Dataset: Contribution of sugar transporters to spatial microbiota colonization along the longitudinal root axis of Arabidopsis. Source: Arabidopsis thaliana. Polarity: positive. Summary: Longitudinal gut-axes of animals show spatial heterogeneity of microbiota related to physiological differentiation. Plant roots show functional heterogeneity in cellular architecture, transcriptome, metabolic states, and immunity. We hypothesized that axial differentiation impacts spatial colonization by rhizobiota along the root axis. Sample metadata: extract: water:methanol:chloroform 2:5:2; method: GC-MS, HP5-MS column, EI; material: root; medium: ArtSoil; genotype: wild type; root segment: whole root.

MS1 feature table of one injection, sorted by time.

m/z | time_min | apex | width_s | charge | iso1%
416.035 | 18.12 | 9.9e3 | 2 | - | -
265.024 | 18.12 | 8.6e3 | 2 | - | -
399.004 | 18.12 | 8.1e3 | 2 | 1 | 39
475.002 | 18.12 | 7.7e3 | 2 | 1 | 46
460.953 | 18.12 | 7.7e3 | 2 | 1 | 41
131.034 | 18.12 | 7.0e3 | 6 | - | -
279.070 | 18.12 | 6.1e3 | 2 | - | -
458.971 | 18.12 | 6.0e3 | 2 | 1 | 39
339.037 | 18.12 | 5.6e3 | 2 | - | -
433.082 | 18.12 | 5.5e3 | 2 | 1 | 22
205.050 | 18.12 | 5.5e3 | 2 | - | -
370.120 | 18.12 | 4.9e3 | 2 | - | -
433.189 | 18.12 | 4.6e3 | 2 | 1 | 42
327.968 | 18.12 | 4.4e3 | 2 | - | -
267.999 | 18.12 | 4.2e3 | 2 | - | -
359.062 | 18.12 | 3.4e3 | 2 | - | -
248.988 | 18.12 | 3.2e3 | 2 | 1 | 27
400.983 | 18.12 | 2.0e4 | 2 | 1 | 36
319.154 | 18.12 | 8.6e3 | 2 | 1 | 28
307.154 | 18.12 | 7.0e3 | 2 | 1 | 30
103.056 | 18.12 | 6.8e3 | 3 | - | -
305.139 | 18.12 | 6.4e3 | 2 | - | -
417.032 | 18.12 | 6.2e3 | 2 | 1 | 34
133.045 | 18.12 | 5.8e3 | 1 | - | -
262.126 | 18.12 | 5.5e3 | 2 | - | -
489.055 | 18.12 | 5.2e3 | 2 | - | -
534.971 | 18.12 | 4.6e3 | 2 | 1 | 54
169.067 | 18.12 | 3.7e3 | 2 | - | -
413.053 | 18.12 | 3.6e3 | 2 | - | -
145.085 | 18.12 | 3.6e3 | 2 | - | -
89.041 | 18.12 | 3.3e3 | 2 | - | -
191.090 | 18.13 | 2.7e4 | 2 | 1 | 20
331.155 | 18.13 | 2.6e4 | 2 | 1 | 35
259.115 | 18.13 | 1.0e4 | 2 | 1 | 26
421.205 | 18.13 | 7.6e3 | 2 | 1 | 43
117.036 | 18.13 | 5.4e3 | 2 | - | -
189.075 | 18.13 | 4.2e3 | 3 | - | -
129.068 | 18.13 | 3.8e3 | 2 | - | -
97.027 | 18.13 | 3.8e3 | 2 | - | -
204.098 | 18.13 | 1.7e4 | 3 | - | -
